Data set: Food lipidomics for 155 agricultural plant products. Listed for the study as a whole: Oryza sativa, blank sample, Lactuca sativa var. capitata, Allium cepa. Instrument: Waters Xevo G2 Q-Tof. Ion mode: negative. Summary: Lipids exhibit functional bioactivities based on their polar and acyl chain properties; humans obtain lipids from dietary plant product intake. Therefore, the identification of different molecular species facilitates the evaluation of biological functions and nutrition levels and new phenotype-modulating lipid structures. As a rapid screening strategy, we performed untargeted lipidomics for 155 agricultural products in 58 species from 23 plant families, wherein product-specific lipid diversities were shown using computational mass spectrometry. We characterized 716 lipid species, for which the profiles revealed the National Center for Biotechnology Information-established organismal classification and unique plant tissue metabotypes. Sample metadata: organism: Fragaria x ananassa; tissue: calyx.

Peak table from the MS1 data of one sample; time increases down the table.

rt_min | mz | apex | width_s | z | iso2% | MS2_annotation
7.31 | 180.841 | 9.0e2 | 10 | - | - |
7.32 | 933.716 | 6.3e3 | 5 | 1 | 26 |
7.33 | 923.686 | 1.7e3 | 4 | 1 | 40 |
7.33 | 950.703 | 1.1e3 | 5 | 1 | - |
7.35 | 587.466 | 4.9e3 | 5 | 1 | - |
7.35 | 887.708 | 8.4e2 | 6 | 1 | - |
7.37 | 507.514 | 9.1e3 | 5 | 1 | - |
7.37 | 109.040 | 8.6e2 | 2 | - | - |
7.42 | 611.539 | 1.7e4 | 6 | 1 | - | C41H71O3-
7.46 | 613.538 | 1.3e3 | 3 | - | - |
7.46 | 635.597 | 3.1e3 | 5 | 1 | 7 |
7.51 | 915.740 | 2.4e3 | 4 | 1 | 23 |
7.52 | 961.749 | 2.8e3 | 4 | 1 | 27 |
7.52 | 951.714 | 9.4e2 | 5 | 1 | 77 |
7.53 | 978.742 | 7.6e2 | 4 | 1 | 40 |
7.55 | 158.975 | 8.0e2 | 9 | - | - |
7.56 | 176.843 | 1.3e3 | 10 | - | - |
7.58 | 109.038 | 7.3e2 | 4 | - | - |
7.65 | 299.203 | 8.6e2 | 6 | - | - |
7.65 | 180.839 | 8.6e2 | 14 | - | - |
7.65 | 989.783 | 7.9e2 | 6 | 1 | - |
7.68 | 990.776 | 7.2e2 | 2 | - | - |
7.70 | 978.736 | 1.1e3 | 7 | - | - |
7.71 | 951.720 | 2.1e3 | 4 | 1 | 62 |
7.71 | 979.744 | 1.2e3 | 6 | 1 | - |
7.72 | 961.749 | 8.3e3 | 6 | 1 | 22 |
7.72 | 915.734 | 1.7e3 | 3 | 1 | 33 |
7.73 | 915.752 | 1.2e3 | 4 | 1 | - |
7.73 | 176.842 | 1.0e3 | 9 | - | - |
7.79 | 615.494 | 1.0e3 | 3 | - | - |
7.80 | 144.880 | 9.5e2 | 1 | - | - |
7.81 | 615.502 | 1.0e3 | 4 | 1 | - |
7.85 | 748.614 | 8.3e3 | 8 | 1 | 24 |
7.88 | 639.570 | 3.0e3 | 6 | - | - |
7.88 | 979.749 | 1.3e3 | 5 | 1 | 43 |
7.88 | 180.840 | 9.5e2 | 7 | - | - |
7.88 | 1007.767 | 7.0e2 | 3 | 1 | - |
7.89 | 943.778 | 2.5e3 | 4 | 1 | 31 |
7.90 | 989.782 | 3.1e3 | 4 | 1 | - |
7.90 | 640.575 | 1.6e3 | 5 | - | - |
